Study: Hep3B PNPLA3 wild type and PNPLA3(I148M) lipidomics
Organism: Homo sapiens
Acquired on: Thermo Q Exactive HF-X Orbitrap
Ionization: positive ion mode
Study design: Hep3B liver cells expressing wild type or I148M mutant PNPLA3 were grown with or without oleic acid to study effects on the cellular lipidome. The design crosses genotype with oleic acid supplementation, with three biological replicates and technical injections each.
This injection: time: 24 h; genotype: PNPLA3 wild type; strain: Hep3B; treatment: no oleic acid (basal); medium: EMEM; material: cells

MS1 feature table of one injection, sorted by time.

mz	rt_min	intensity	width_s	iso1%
710.4755	8.63	4.6e6	6	43
717.5540	8.63	3.0e6	11	42
679.5750	8.63	1.3e6	16	51
352.2456	8.67	6.1e5	24	28
888.5757	8.68	8.9e5	7	57
828.5536	8.70	3.3e6	15	58
313.2735	8.76	6.0e6	7	22
795.5166	8.76	3.6e6	6	46
817.4984	8.76	1.9e6	7	48
724.5279	8.76	8.7e5	20	41
640.5856	8.76	7.2e5	24	-
520.4337	8.76	6.4e5	10	33
657.5926	8.78	5.7e6	25	48
800.5199	8.78	5.4e6	18	50
798.5640	8.78	3.8e6	11	46
567.4576	8.78	1.5e6	17	20
498.4514	8.78	1.3e6	9	33
1169.7163	8.78	8.3e5	5	54
638.6277	8.78	7.2e5	21	-
595.4723	8.79	1.3e6	6	46
758.4728	8.81	1.3e6	6	47
566.4542	8.82	4.3e6	17	-
874.5437	8.82	3.7e6	6	53
857.5171	8.82	1.4e6	6	54
674.6195	8.82	9.8e5	25	-
1022.6629	8.82	8.6e5	7	56
597.4877	8.84	3.1e6	6	45
690.5063	8.85	3.0e6	40	43
639.5822	8.85	1.4e6	26	-
802.5258	8.85	1.0e6	23	-
854.5691	8.87	5.3e6	12	56
804.5219	8.87	1.5e6	10	-
285.2422	8.87	1.2e6	11	23
738.5289	8.90	1.9e6	10	44
721.5012	8.91	1.1e6	10	30
637.6241	8.93	1.3e6	25	-
865.4962	8.93	1.2e6	13	54
825.5839	8.93	9.2e5	14	-
782.5437	8.93	6.9e5	28	-
860.6088	8.93	6.1e5	5	-
702.5067	8.94	6.9e6	17	45
803.5216	8.94	4.2e6	10	-
900.5592	8.94	3.3e6	9	60
623.5030	8.94	2.9e6	6	48
722.5332	8.94	2.5e6	13	-
750.5641	8.94	2.1e6	11	48
1659.0836	8.94	1.4e6	10	103
859.4824	8.94	1.3e6	13	58
649.5191	8.94	1.2e6	10	38
712.5273	8.94	1.0e6	13	44
1496.0689	8.94	9.2e5	5	83
883.5335	8.94	9.0e5	9	70
573.4877	8.94	8.6e5	7	41
894.5853	8.94	6.8e5	10	-
717.6123	8.94	6.6e5	32	33
878.5692	8.96	2.9e6	9	56
697.5253	8.97	6.5e6	10	45
713.4969	8.97	8.2e5	8	57
782.4966	8.99	6.1e6	8	49
683.6087	9.02	2.2e6	85	-
311.2579	9.09	5.6e6	16	22
657.5925	9.09	4.6e6	29	51
747.5169	9.09	3.0e6	15	42
769.4992	9.09	1.5e6	11	41
674.6194	9.09	7.0e5	13	-
808.5132	9.12	1.3e6	10	51
639.5824	9.12	1.1e6	23	55
888.5601	9.12	9.8e5	5	42
772.5485	9.12	7.5e5	20	-
706.4804	9.15	1.3e6	7	63
679.5660	9.15	8.8e5	12	-
722.5434	9.18	1.7e6	11	-
673.3719	9.18	1.3e6	7	-
683.7027	9.18	1.2e6	8	-
716.4631	9.20	2.4e6	13	-
864.5747	9.20	2.2e6	9	60
1153.7196	9.20	1.9e6	6	64
637.6245	9.20	1.1e6	16	-
365.3050	9.20	8.4e5	10	-
836.4636	9.20	6.9e5	13	49
847.5487	9.20	6.2e5	6	-
1356.0066	9.21	9.2e5	13	78
595.4719	9.23	1.0e6	7	50
707.0205	9.23	7.3e5	8	-
696.1611	9.23	7.3e5	8	-
797.5318	9.23	6.5e5	10	-
814.5592	9.24	1.7e6	13	60
758.4714	9.24	1.3e6	6	48
768.4761	9.24	9.0e5	12	-
361.2735	9.24	7.9e5	16	34
1413.9907	9.24	7.3e5	6	57
1379.0589	9.24	6.1e5	8	74
750.5659	9.26	2.1e6	13	51
824.5817	9.26	1.4e6	17	-
739.5135	9.26	1.2e6	12	-
717.4673	9.26	1.1e6	13	34
684.6118	9.26	1.1e6	70	-
822.5664	9.26	7.5e5	13	-
800.5794	9.28	1.4e6	10	53
823.5485	9.28	8.0e5	13	-
826.5350	9.29	4.1e6	14	-
659.5126	9.29	9.0e5	18	-
789.5225	9.30	8.3e5	10	-
227.0702	9.32	9.4e5	250	-
636.4589	9.32	8.7e5	9	-
682.5615	9.32	6.4e5	4	-
827.5375	9.33	2.0e6	16	-
634.4799	9.33	1.1e6	15	39
1382.0226	9.33	1.1e6	10	82
214.4188	9.33	9.8e5	26	-
769.5471	9.33	6.3e5	13	-
840.5738	9.35	3.3e6	13	42
387.2891	9.35	1.4e6	13	27
742.4776	9.36	3.3e6	17	39
710.5299	9.36	9.1e5	13	42
1010.6628	9.36	8.4e5	6	59
704.4086	9.36	7.0e5	8	-
717.5260	9.38	1.6e6	22	29
708.5325	9.38	1.0e6	18	-
363.2891	9.38	7.6e5	13	-
704.4287	9.38	7.5e5	7	-
773.5309	9.39	1.7e6	24	-
1408.0373	9.39	1.4e6	17	92
784.4877	9.41	2.5e6	7	37
621.4871	9.41	2.1e6	7	43
812.5228	9.41	1.4e6	8	59
862.4778	9.41	9.2e5	10	-
700.0773	9.41	6.6e5	10	-
834.6132	9.41	6.2e5	15	-
883.5329	9.42	6.3e6	5	59
337.2734	9.42	2.6e6	28	29
905.5154	9.42	2.3e6	5	61
724.4917	9.42	2.1e6	8	59
791.5616	9.42	2.0e6	27	-
710.0219	9.42	1.6e6	9	-
699.0851	9.42	1.6e6	9	-
1466.0222	9.42	1.5e6	7	93
816.5745	9.42	1.2e6	11	49
1645.0338	9.42	6.6e5	4	-
711.0367	9.42	6.4e5	17	-
748.5538	9.45	2.1e6	28	52
704.4655	9.45	1.6e6	17	51
874.5576	9.45	1.2e6	11	-
774.5359	9.45	6.6e5	24	-
880.5853	9.47	3.0e6	12	56
1458.0524	9.47	9.6e5	10	-
792.4915	9.47	9.0e5	9	64
662.4755	9.48	7.8e6	8	34
649.5185	9.48	4.5e6	9	51
931.5290	9.48	8.7e5	7	56
698.5566	9.48	8.4e5	11	-
926.5748	9.50	7.1e6	9	56
909.5476	9.50	2.3e6	9	46
1410.0422	9.50	7.2e5	15	-
875.5602	9.50	6.3e5	11	-
521.4569	9.51	9.3e5	7	-
1434.0516	9.53	1.3e6	15	91
1484.0672	9.53	8.2e5	15	-
1459.0571	9.53	8.0e5	12	-
748.5120	9.53	6.4e5	14	47
682.4808	9.54	1.5e6	7	48
734.5487	9.56	9.5e5	17	-
761.5855	9.56	6.8e5	83	-
353.3048	9.57	8.9e5	5	-
1485.0707	9.57	7.8e5	13	-
704.6167	9.57	7.2e5	10	-
740.0136	9.57	6.2e5	10	-
830.4983	9.59	2.2e6	9	73
708.4798	9.59	6.3e5	4	-
677.5592	9.60	4.3e6	12	40
549.4873	9.60	4.0e6	6	40
623.5027	9.60	3.2e6	9	-
827.5458	9.60	1.9e6	5	-
566.4182	9.62	2.6e6	7	36
571.4729	9.62	1.4e6	5	44
734.4730	9.62	8.8e5	7	-
608.4644	9.63	2.8e6	13	32
743.5407	9.63	1.7e6	41	-
724.7989	9.63	1.4e6	23	-
736.3445	9.63	1.4e6	23	-
774.2170	9.65	7.4e5	18	-
725.7915	9.65	6.3e5	22	-
575.5031	9.66	6.6e6	9	38
852.5587	9.66	5.5e6	10	51
790.5584	9.66	4.4e6	28	-
768.4933	9.66	2.4e6	16	49
547.4715	9.66	1.6e6	8	49
700.5272	9.66	1.5e6	16	-
313.2736	9.66	1.3e6	12	-
857.5138	9.66	9.0e5	11	-
814.5602	9.66	8.4e5	7	-
710.4744	9.66	8.0e5	7	-
784.5664	9.66	6.7e5	18	-
801.5964	9.66	6.1e5	10	72
774.5721	9.68	1.5e6	29	53
818.5074	9.68	1.4e6	9	59
780.6383	9.68	1.2e6	8	-
1510.0834	9.68	9.3e5	11	81
780.6185	9.68	7.6e5	8	-
676.5257	9.69	8.6e5	11	-
727.5450	9.69	7.6e5	15	-
925.2699	9.69	6.8e5	11	-
833.5751	9.69	6.1e5	19	-
1460.0657	9.71	9.8e5	21	95
730.5979	9.72	1.6e6	25	-
856.5102	9.72	7.0e5	9	-
799.5683	9.72	7.0e5	8	-
726.5436	9.74	1.8e6	14	-
708.5540	9.74	6.6e5	13	-
881.5153	9.75	4.6e6	6	47
788.5222	9.75	4.3e6	9	52
897.4815	9.75	8.8e5	6	-
779.5664	9.75	8.6e5	9	-
812.5435	9.75	8.3e5	7	71
736.5467	9.75	7.6e5	15	41
1597.0326	9.77	2.8e6	5	87
1735.0862	9.77	1.9e6	4	100
760.4870	9.77	1.8e6	10	74
798.5636	9.77	1.5e6	12	-
1719.0653	9.77	7.3e5	4	-
737.3594	9.77	7.1e5	22	-
1639.0789	9.77	6.5e5	4	-
1040.6728	9.78	1.4e6	6	56
1589.0639	9.78	1.2e6	7	92
1476.0041	9.78	1.2e6	5	74
580.4701	9.78	6.6e5	15	-
597.4876	9.80	6.4e6	8	41
1227.7574	9.80	3.9e6	7	65
523.4723	9.80	2.2e6	7	32
778.5615	9.80	2.0e6	8	-
1244.7824	9.80	1.7e6	7	59
1468.0379	9.80	1.7e6	10	89
1761.1023	9.80	1.3e6	4	115
766.5952	9.80	1.3e6	18	32
721.5865	9.80	1.3e6	8	46
761.5323	9.80	1.2e6	11	47
1249.7385	9.80	1.1e6	10	103
712.5130	9.80	1.1e6	4	-
760.5823	9.80	1.1e6	172	-
694.8817	9.80	9.5e5	9	-
684.2975	9.80	8.0e5	10	-
690.5049	9.80	7.8e5	11	-
711.5405	9.81	5.4e6	16	-
750.5639	9.81	2.6e6	12	47
1623.0489	9.81	2.1e6	6	101
325.2735	9.81	2.0e6	15	-
1615.0798	9.81	8.6e5	11	97
363.2890	9.81	8.5e5	19	-
734.5537	9.81	6.7e5	10	-
387.2890	9.83	1.9e6	14	-
823.5488	9.83	1.2e6	12	-
1619.0360	9.83	7.9e5	13	122
1770.0906	9.83	6.7e5	6	-
840.5741	9.84	4.8e6	12	46
816.5739	9.84	1.7e6	20	61
1787.1180	9.84	1.7e6	7	121
1575.1044	9.84	7.9e5	6	-
712.5427	9.86	1.8e6	15	27
838.5575	9.87	1.3e6	7	49
929.5117	9.87	7.0e5	11	53
907.5306	9.89	4.5e6	10	53
888.5574	9.89	1.0e6	9	-
764.5205	9.90	6.5e6	7	49
928.5913	9.90	2.2e6	10	64
826.5950	9.90	1.3e6	19	-
923.4967	9.90	1.0e6	8	52
794.5082	9.90	8.7e5	11	-
742.5379	9.92	3.5e6	41	-
651.5345	9.92	1.6e6	10	45
800.5894	9.92	9.0e5	13	-
1669.0516	9.92	6.9e5	5	108
911.5647	9.93	7.4e5	9	-
806.4965	9.95	2.7e6	7	54
814.5364	9.95	1.5e6	11	44
723.5377	9.95	9.5e5	11	-
536.5037	9.95	7.2e5	17	56
756.4753	9.96	1.6e6	12	52
880.5857	9.96	1.1e6	12	51
1568.0133	9.96	8.0e5	5	111
1518.0060	9.96	7.6e5	4	114
738.5317	9.98	3.8e6	5	46
721.5019	9.98	1.8e6	10	45
743.4827	9.98	9.6e5	11	40
720.4954	9.98	9.1e5	6	-
822.4618	9.98	6.7e5	5	-
769.4975	9.99	7.5e5	14	-
282.2788	9.99	7.2e5	25	-
719.5705	10.00	3.6e6	8	47
722.5327	10.00	1.7e6	10	-
602.5224	10.00	8.9e5	9	-
790.5284	10.00	8.1e5	12	-
757.4897	10.00	7.1e5	6	-
764.5485	10.02	2.6e6	6	47
573.4879	10.02	2.0e6	6	41
575.5033	10.04	7.0e6	23	43
704.5788	10.04	9.7e5	6	-
878.5743	10.05	2.5e6	10	57
832.5111	10.05	1.3e6	7	-
722.5704	10.05	1.1e6	16	59
1472.0683	10.07	1.7e6	9	76
1495.0544	10.07	1.3e6	4	-
1564.0580	10.07	1.2e6	7	-
803.0372	10.07	1.1e6	13	-
770.5592	10.07	1.1e6	6	-
870.5231	10.07	1.1e6	12	-
818.5085	10.08	4.8e6	15	47
775.2064	10.08	2.9e6	12	-
686.5571	10.08	1.4e6	7	46
409.7537	10.08	1.2e6	11	-
1538.1081	10.08	1.1e6	21	-
747.5184	10.08	1.0e6	11	-
789.0000	10.08	1.0e6	10	-
1531.0614	10.08	9.4e5	6	-
776.1976	10.08	8.0e5	12	-
884.6073	10.08	6.4e5	4	-
1536.1004	10.09	2.1e6	15	-
788.5450	10.09	1.7e6	5	-
780.7116	10.09	1.4e6	13	-
1484.0647	10.09	1.2e6	23	-
786.5597	10.09	8.6e5	9	-
780.1511	10.11	1.9e6	11	38
1582.0835	10.11	1.9e6	10	107
791.5430	10.11	1.8e6	13	99
1590.0734	10.11	1.6e6	7	123
1192.3084	10.11	1.3e6	10	78
1565.0670	10.11	1.3e6	8	76
1515.0478	10.11	1.2e6	8	62
799.5290	10.11	1.1e6	11	111
810.5686	10.11	9.4e5	9	-
786.9698	10.13	6.7e6	12	-
774.2154	10.13	6.7e6	12	-
882.5987	10.13	3.9e6	11	49
787.9854	10.13	3.2e6	12	-
824.5922	10.13	3.0e6	15	64
715.5739	10.13	2.6e6	15	53
214.4197	10.13	2.3e6	13	-
1510.0829	10.13	2.1e6	12	95
1540.0572	10.13	2.0e6	6	81
780.9666	10.13	1.7e6	13	-
1528.0643	10.13	9.8e5	6	-
1805.2243	10.13	8.7e5	5	-
730.5772	10.13	8.0e5	5	-
836.5448	10.14	3.9e6	12	46
1537.1036	10.14	2.8e6	10	-
702.5359	10.14	1.2e6	79	-
1181.3151	10.14	1.2e6	9	138
410.2553	10.14	7.8e5	8	-
780.6625	10.15	3.2e6	12	46
1498.0887	10.15	2.4e6	9	131
785.5635	10.15	8.9e5	5	-
1589.1296	10.15	8.7e5	9	-
1586.1154	10.17	5.6e6	9	91
1041.7032	10.17	3.6e6	7	55
781.6243	10.17	3.2e6	13	-
721.5479	10.17	2.9e6	27	-
1046.6584	10.17	2.4e6	5	74
780.1666	10.17	1.5e6	10	51
864.5080	10.17	1.0e6	11	-
1529.0728	10.17	9.5e5	12	-
1585.0944	10.17	8.3e5	7	-
520.5086	10.18	2.4e6	6	35
780.6869	10.18	2.1e6	15	-
1006.6689	10.18	1.9e6	8	58
780.3739	10.18	1.5e6	8	-
780.9432	10.18	1.4e6	8	-
845.5300	10.18	9.4e5	11	-
389.3049	10.18	8.6e5	8	-
743.5411	10.18	7.5e5	5	-
524.5039	10.20	1.1e6	8	-
1556.0720	10.20	9.7e5	4	-
814.3220	10.20	9.3e5	4	-
780.6193	10.21	7.6e6	12	-
828.5514	10.21	6.9e6	12	63
723.5153	10.21	1.5e6	7	-
852.5588	10.21	1.1e6	6	-
820.5147	10.21	1.0e6	13	-
786.5300	10.23	2.8e6	7	-
814.5598	10.23	1.5e6	8	-
799.9139	10.23	1.4e6	13	-
844.5269	10.23	1.3e6	12	-
914.5742	10.23	1.2e6	3	-
760.5749	10.23	1.0e6	19	-
850.6040	10.23	8.4e5	20	-
201.6388	10.23	7.7e5	8	-
201.6433	10.23	6.1e5	11	-
810.5796	10.24	2.0e6	11	-
842.5865	10.24	1.9e6	12	38
744.4106	10.24	1.6e6	6	-
732.6713	10.24	1.4e6	8	61
813.3071	10.24	1.3e6	15	-
790.5335	10.24	1.2e6	10	-
689.5267	10.24	7.1e5	22	-
776.4597	10.24	7.0e5	4	-
302.7888	10.24	7.0e5	8	-
745.4243	10.24	6.2e5	4	-
664.5267	10.26	2.2e6	16	-
613.5194	10.26	7.2e5	9	-
840.5750	10.27	6.3e6	7	49
1495.0573	10.27	2.3e6	9	-
341.3048	10.27	1.9e6	9	34
